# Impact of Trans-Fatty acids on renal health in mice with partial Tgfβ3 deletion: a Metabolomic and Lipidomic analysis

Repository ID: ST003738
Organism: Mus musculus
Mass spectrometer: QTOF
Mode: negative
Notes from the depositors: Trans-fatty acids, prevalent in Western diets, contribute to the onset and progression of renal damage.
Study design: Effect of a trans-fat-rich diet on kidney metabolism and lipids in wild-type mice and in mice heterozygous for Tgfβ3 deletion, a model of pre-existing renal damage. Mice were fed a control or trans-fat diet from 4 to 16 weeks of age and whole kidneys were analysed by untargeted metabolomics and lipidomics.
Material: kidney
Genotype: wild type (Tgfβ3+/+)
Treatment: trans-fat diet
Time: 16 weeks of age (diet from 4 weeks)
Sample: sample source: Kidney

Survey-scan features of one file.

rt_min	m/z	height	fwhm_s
32.72	242.986	1.8e4	57
32.72	114.989	1.4e4	14
32.72	288.936	1.0e4	4
32.72	319.889	9.0e3	5
32.72	409.108	8.7e3	8
32.72	320.887	8.0e3	7
32.72	134.865	4.3e3	15
32.73	174.956	6.3e4	10
32.75	92.996	3.1e4	46
32.75	192.989	2.0e4	47
32.75	347.093	1.1e4	9
32.75	142.993	9.5e3	51
32.75	94.995	4.9e3	32
32.77	485.139	4.7e3	9
32.82	144.992	7.0e3	35
32.82	96.961	5.5e3	14
32.83	99.926	5.6e3	17
32.92	248.961	7.9e3	37
32.95	316.948	6.4e3	31
33.02	384.935	4.6e3	32
33.12	102.934	6.7e3	38
33.12	394.891	4.5e3	37
33.18	1033.990	3.3e5	774
33.23	102.975	4.5e3	117
33.42	190.929	1.8e4	38
33.42	145.936	1.1e4	48
33.43	102.949	2.5e4	36
33.43	146.938	2.3e4	39
33.43	58.959	7.6e3	18
33.45	158.979	1.7e4	12
33.45	180.900	3.9e3	12
33.47	320.887	1.6e4	9
33.47	114.989	1.4e4	11
33.47	319.890	8.9e3	7
33.47	134.865	6.2e3	11
33.47	294.983	5.2e3	16
33.48	174.956	8.6e4	8
33.48	130.966	5.2e4	8
33.48	304.914	3.5e4	6
33.48	288.936	1.8e4	7
33.48	244.985	1.3e4	11
33.48	136.910	5.2e3	12
33.48	132.868	5.1e3	9
33.48	434.871	5.0e3	7
33.50	321.903	4.0e3	5
33.52	844.946	4.2e4	37
33.52	794.949	4.0e4	61
33.52	894.943	3.7e4	30
33.52	944.939	2.4e4	59
33.52	780.951	2.2e4	31
33.52	126.881	1.1e4	14
33.52	191.947	1.0e4	7
33.52	128.878	7.0e3	15
33.52	92.920	6.3e3	11
33.52	164.928	5.5e3	9
33.52	955.970	4.4e3	61
33.52	750.959	4.0e3	43
33.53	830.947	1.7e4	18
33.53	880.943	1.1e4	16
33.53	307.855	3.9e3	8
33.57	230.987	3.3e5	21
33.57	280.984	3.2e5	19
33.57	130.993	1.6e5	12
33.57	180.990	1.6e5	14
33.57	194.989	1.1e4	15
33.57	278.987	7.5e3	9
33.57	228.991	7.3e3	10
33.57	328.983	6.4e3	7
33.57	208.984	5.3e3	17
33.57	840.954	4.8e3	7
33.57	938.932	4.6e3	17
33.57	378.981	4.6e3	7
33.57	344.979	4.5e3	20
33.57	890.951	4.5e3	8
33.57	233.861	4.4e3	10
33.57	790.957	4.4e3	8
33.57	740.961	4.4e3	7
33.57	722.953	4.2e3	8
33.57	622.958	4.0e3	7
33.58	330.981	2.3e5	8
33.58	380.977	1.9e5	8
33.58	265.148	2.0e4	17
33.58	110.977	1.0e4	6
33.58	98.956	9.6e3	12
33.58	118.993	8.7e3	46
33.58	405.827	8.5e3	4
33.58	355.831	8.3e3	4
33.58	179.840	8.2e3	5
33.58	444.973	8.1e3	8
33.58	407.824	8.0e3	5
33.58	357.828	7.9e3	4
33.58	455.824	7.9e3	5
33.58	144.872	7.5e3	7
33.58	181.838	7.2e3	5
33.58	457.821	6.8e3	5
33.58	275.824	5.5e3	5
33.58	394.976	5.3e3	15
33.58	505.820	5.1e3	5
33.58	273.828	5.1e3	5
33.58	507.818	5.1e3	5
33.58	172.991	5.0e3	9
33.58	238.858	4.7e3	8
33.58	158.847	4.6e3	5
33.58	146.869	4.4e3	7
33.58	940.947	4.3e3	9
33.60	430.974	1.6e5	8
33.60	480.971	1.3e5	11
33.60	530.968	1.0e5	13
33.60	160.842	9.5e4	5
33.60	125.873	9.4e4	10
33.60	580.964	7.0e4	15
33.60	127.870	6.4e4	10
33.60	197.808	4.4e4	5
33.60	644.960	4.1e4	15
33.60	195.811	3.3e4	5
33.60	594.963	3.2e4	15
33.60	164.836	2.5e4	6
33.60	544.967	2.3e4	13
33.60	199.805	2.1e4	5
33.60	156.997	1.8e4	8
33.60	494.970	1.6e4	11
33.60	289.906	1.3e4	6
33.60	168.989	9.5e3	21
33.60	129.868	9.3e3	11
33.60	363.925	8.3e3	6
33.60	141.868	8.0e3	9
33.60	309.174	7.6e3	16
33.60	200.864	6.5e3	6
33.60	123.878	6.2e3	10
33.60	215.887	6.2e3	8
33.60	297.153	5.9e3	15
33.60	143.865	5.2e3	9
33.60	600.969	4.9e3	17
33.60	202.860	4.6e3	6
33.60	217.884	4.5e3	5
33.60	218.986	4.4e3	22
33.60	216.894	4.2e3	6
33.62	630.961	5.1e4	17
33.62	694.957	4.3e4	17
33.62	325.185	4.1e4	12
33.62	680.958	3.9e4	19
33.62	311.169	1.9e4	15
33.62	339.200	8.1e3	15
33.62	181.926	6.9e3	17
33.62	888.936	6.3e3	17
33.62	353.202	4.6e3	14
33.62	180.917	4.6e3	15
33.62	650.965	4.6e3	18
33.63	744.953	4.0e4	38
33.63	293.179	7.9e3	11
33.63	254.937	7.1e3	14
33.63	700.962	3.9e3	23
33.65	730.954	2.9e4	23
33.65	373.954	1.4e4	11
33.65	91.913	1.1e4	23
33.65	838.939	7.7e3	20
33.65	299.935	6.7e3	13
33.65	328.957	6.7e3	11
33.65	134.865	5.0e3	10
33.67	93.909	4.1e3	15
33.67	135.903	4.0e3	22
33.72	158.980	4.0e3	14
33.73	588.956	1.8e4	16
33.75	638.953	2.0e4	15
33.75	538.959	1.6e4	15
33.75	166.994	3.9e3	103
33.77	688.949	2.1e4	16
33.77	438.966	1.0e4	16
33.77	149.004	5.6e3	61
33.78	738.946	1.6e4	21
33.78	488.963	1.4e4	15
33.80	136.984	3.6e4	124
33.80	388.969	5.9e3	18
33.82	162.983	1.4e4	66
33.83	788.943	1.0e4	32
33.83	206.989	9.9e3	85
33.83	134.988	9.8e3	97
33.83	352.858	4.8e3	87
33.85	206.973	1.8e4	64
33.85	191.954	4.0e3	130
33.88	180.973	3.5e4	143
33.88	226.998	1.7e4	156
33.88	178.978	9.3e3	86
33.88	108.989	4.8e3	156
33.88	147.965	4.7e3	143
33.90	252.997	1.0e4	96
33.90	152.979	4.9e3	171
33.93	155.989	5.9e3	30
33.98	154.991	4.3e3	88
34.00	110.984	1.2e4	225
34.03	236.953	5.9e3	36
34.43	888.936	4.9e3	44
34.57	248.081	4.2e3	77
35.43	830.947	4.5e3	113
35.43	154.991	4.4e3	26
36.80	137.000	4.9e3	12
37.58	137.000	4.2e3	7
39.83	213.056	7.0e3	9
39.85	121.029	4.4e3	9
